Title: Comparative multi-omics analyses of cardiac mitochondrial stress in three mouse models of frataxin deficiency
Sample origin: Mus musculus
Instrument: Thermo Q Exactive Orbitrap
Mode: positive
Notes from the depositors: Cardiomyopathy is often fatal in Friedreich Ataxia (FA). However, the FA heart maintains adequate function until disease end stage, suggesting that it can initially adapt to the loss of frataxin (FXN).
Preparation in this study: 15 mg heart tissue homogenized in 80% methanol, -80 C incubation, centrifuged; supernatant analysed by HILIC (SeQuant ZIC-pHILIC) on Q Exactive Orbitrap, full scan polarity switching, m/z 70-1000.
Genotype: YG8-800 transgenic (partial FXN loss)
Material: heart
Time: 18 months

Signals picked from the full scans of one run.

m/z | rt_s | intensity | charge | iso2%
132.071 | 679 | 1.9e5 | - | -
357.122 | 679 | 5.7e4 | - | -
287.036 | 679 | 4.6e4 | - | -
115.050 | 679 | 4.2e4 | - | -
120.055 | 679 | 3.6e4 | - | -
452.043 | 679 | 2.8e4 | - | -
131.118 | 679 | 2.7e4 | - | -
173.091 | 679 | 2.5e4 | - | -
491.156 | 680 | 2.7e5 | 1 | -
456.200 | 680 | 1.8e5 | - | -
232.129 | 680 | 8.0e4 | - | -
117.102 | 680 | 6.4e4 | - | -
168.123 | 680 | 6.2e4 | - | -
120.102 | 680 | 5.7e4 | - | -
270.148 | 680 | 5.6e4 | - | -
97.076 | 680 | 5.1e4 | - | -
156.042 | 680 | 5.0e4 | - | -
595.157 | 680 | 4.3e4 | - | -
92.070 | 680 | 4.0e4 | - | -
98.060 | 680 | 3.8e4 | - | -
115.063 | 680 | 3.6e4 | - | -
108.055 | 680 | 3.3e4 | - | -
159.113 | 680 | 3.1e4 | - | -
124.076 | 680 | 2.9e4 | - | -
231.134 | 680 | 2.9e4 | - | -
270.100 | 681 | 3.0e5 | - | -
308.105 | 681 | 2.5e5 | - | -
677.135 | 681 | 2.2e5 | 1 | -
262.150 | 681 | 1.7e5 | - | -
219.108 | 681 | 4.7e4 | - | -
183.061 | 681 | 4.2e4 | - | -
962.237 | 681 | 3.9e4 | - | -
149.080 | 681 | 3.4e4 | - | -
153.102 | 681 | 3.3e4 | - | -
224.083 | 681 | 3.2e4 | - | -
193.143 | 681 | 2.7e4 | - | -
501.167 | 681 | 2.7e4 | - | -
199.107 | 681 | 2.7e4 | - | -
208.075 | 681 | 2.6e4 | - | -
179.048 | 682 | 3.5e5 | 1 | -
167.048 | 682 | 3.1e5 | - | -
233.059 | 682 | 2.3e5 | - | -
343.164 | 682 | 1.8e5 | - | -
160.133 | 682 | 1.7e5 | - | -
137.059 | 682 | 1.5e5 | - | -
262.128 | 682 | 1.4e5 | - | -
665.118 | 682 | 9.7e4 | - | -
144.102 | 682 | 4.4e4 | - | -
536.164 | 682 | 3.6e4 | - | -
152.082 | 682 | 3.4e4 | - | -
175.082 | 682 | 3.2e4 | - | -
198.123 | 682 | 3.0e4 | - | -
238.092 | 682 | 2.7e4 | - | -
156.138 | 682 | 2.6e4 | - | -
326.108 | 683 | 3.9e5 | 1 | -
306.075 | 683 | 2.4e5 | 1 | 100
290.087 | 683 | 1.5e5 | - | -
323.101 | 683 | 1.1e5 | - | -
77.021 | 683 | 7.8e4 | - | -
633.191 | 683 | 5.9e4 | - | -
155.081 | 683 | 5.4e4 | - | -
128.082 | 683 | 5.4e4 | - | -
107.070 | 683 | 4.6e4 | - | -
984.217 | 683 | 4.1e4 | - | -
191.110 | 683 | 3.4e4 | - | -
113.090 | 683 | 3.3e4 | - | -
185.092 | 683 | 3.2e4 | - | -
315.158 | 683 | 3.1e4 | - | -
141.102 | 683 | 2.7e4 | - | -
225.196 | 683 | 2.6e4 | - | -
259.190 | 683 | 2.6e4 | - | -
304.059 | 683 | 2.6e4 | - | -
637.157 | 685 | 3.7e5 | 1 | 14
513.139 | 685 | 1.0e5 | - | -
340.080 | 685 | 9.1e4 | - | -
289.161 | 685 | 8.9e4 | - | -
76.021 | 685 | 8.6e4 | - | -
291.064 | 685 | 7.5e4 | - | -
245.074 | 685 | 6.2e4 | - | -
303.177 | 685 | 5.6e4 | - | -
253.081 | 685 | 5.2e4 | - | -
284.099 | 685 | 4.5e4 | - | -
333.071 | 685 | 4.3e4 | - | -
358.073 | 685 | 4.1e4 | - | -
186.185 | 685 | 4.0e4 | - | -
248.091 | 685 | 3.9e4 | - | -
281.099 | 685 | 3.5e4 | - | -
172.071 | 686 | 2.0e5 | - | -
541.161 | 686 | 1.3e5 | - | -
246.109 | 686 | 8.8e4 | - | -
659.138 | 686 | 8.7e4 | - | -
162.022 | 686 | 8.3e4 | - | -
699.116 | 686 | 7.3e4 | - | -
136.056 | 686 | 5.8e4 | - | -
245.059 | 686 | 5.3e4 | - | -
308.062 | 686 | 4.7e4 | - | -
383.116 | 686 | 4.5e4 | - | -
405.198 | 686 | 4.4e4 | - | -
471.181 | 686 | 4.1e4 | - | -
143.118 | 686 | 3.2e4 | - | -
356.075 | 686 | 3.1e4 | - | -
186.087 | 686 | 2.9e4 | - | -
233.149 | 687 | 2.1e5 | - | -
275.171 | 687 | 1.4e5 | - | -
175.071 | 687 | 1.2e5 | - | -
473.161 | 687 | 8.7e4 | - | -
110.071 | 687 | 7.2e4 | - | -
213.123 | 687 | 6.9e4 | - | -
345.140 | 687 | 6.4e4 | - | -
154.053 | 687 | 5.9e4 | - | -
386.067 | 687 | 4.8e4 | - | -
448.029 | 687 | 4.5e4 | - | -
252.107 | 687 | 4.4e4 | - | -
157.061 | 687 | 3.5e4 | - | -
352.054 | 688 | 3.9e5 | - | -
254.069 | 688 | 1.6e5 | - | -
234.144 | 688 | 1.4e5 | - | -
282.118 | 688 | 7.7e4 | - | -
477.113 | 688 | 6.2e4 | - | -
206.113 | 688 | 4.6e4 | - | -
370.070 | 688 | 3.8e4 | - | -
291.166 | 688 | 2.7e4 | - | -
148.050 | 690 | 4.0e5 | - | -
148.072 | 690 | 3.8e5 | - | -
345.070 | 690 | 1.2e5 | - | -
138.074 | 690 | 9.4e4 | - | -
180.086 | 690 | 8.6e4 | - | -
125.107 | 690 | 7.8e4 | - | -
80.049 | 690 | 7.6e4 | - | -
248.169 | 690 | 7.3e4 | - | -
165.113 | 690 | 6.4e4 | - | -
136.076 | 690 | 5.7e4 | - | -
85.028 | 691 | 9.8e4 | - | -
306.093 | 691 | 9.8e4 | - | -
75.031 | 691 | 9.7e4 | - | -
167.081 | 691 | 8.1e4 | - | -
236.073 | 691 | 6.7e4 | - | -
153.066 | 691 | 6.7e4 | - | -
249.108 | 691 | 6.3e4 | - | -
304.100 | 691 | 6.0e4 | - | -
529.173 | 691 | 3.5e4 | - | -
184.096 | 691 | 3.4e4 | - | -
85.052 | 691 | 2.5e4 | - | -
131.034 | 692 | 4.1e5 | - | -
226.037 | 692 | 2.5e5 | - | -
172.060 | 692 | 2.3e5 | - | -
425.043 | 692 | 2.2e5 | - | -
335.063 | 692 | 1.7e5 | - | -
261.155 | 692 | 1.4e5 | - | -
180.105 | 692 | 1.3e5 | - | -
213.094 | 692 | 1.2e5 | - | -
345.083 | 692 | 1.2e5 | - | -
539.086 | 692 | 1.2e5 | - | -
322.070 | 692 | 1.1e5 | - | -
169.986 | 692 | 1.1e5 | - | -
84.042 | 692 | 1.0e5 | - | -
168.069 | 692 | 8.9e4 | - | -
637.231 | 692 | 8.4e4 | - | -
128.017 | 692 | 8.4e4 | - | -
136.112 | 692 | 8.3e4 | - | -
142.123 | 692 | 7.5e4 | - | -
148.497 | 692 | 7.4e4 | - | -
157.133 | 692 | 6.7e4 | - | -
477.067 | 692 | 3.1e4 | - | -
345.105 | 692 | 2.9e4 | - | -
359.147 | 693 | 4.0e5 | - | -
466.124 | 693 | 1.4e5 | - | -
488.106 | 693 | 9.7e4 | - | -
228.232 | 693 | 8.2e4 | - | -
139.050 | 693 | 7.8e4 | - | -
594.399 | 693 | 7.5e4 | - | -
309.165 | 693 | 6.9e4 | - | -
103.062 | 693 | 6.4e4 | - | -
610.183 | 693 | 2.6e4 | - | -
288.074 | 694 | 3.8e5 | 1 | 8
317.082 | 694 | 3.8e5 | 1 | 20
130.055 | 694 | 3.2e5 | - | -
345.095 | 694 | 3.1e5 | - | -
130.046 | 694 | 2.0e5 | - | -
189.087 | 694 | 2.0e5 | - | -
274.103 | 694 | 1.8e5 | - | -
392.033 | 694 | 1.6e5 | - | -
339.077 | 694 | 1.5e5 | - | -
339.065 | 694 | 1.4e5 | - | -
242.006 | 694 | 1.3e5 | - | -
371.055 | 694 | 1.1e5 | - | -
666.130 | 694 | 1.1e5 | - | -
613.176 | 694 | 9.4e4 | - | -
196.080 | 694 | 8.9e4 | - | -
495.073 | 694 | 8.4e4 | - | -
304.175 | 694 | 8.2e4 | - | -
142.032 | 694 | 7.0e4 | - | -
332.095 | 694 | 6.3e4 | - | -
319.071 | 694 | 6.1e4 | - | -
423.182 | 694 | 4.0e4 | - | -
333.060 | 694 | 3.7e4 | - | -
74.096 | 695 | 3.2e5 | - | -
220.025 | 695 | 2.8e5 | - | -
206.048 | 695 | 2.4e5 | - | -
152.038 | 695 | 2.2e5 | - | -
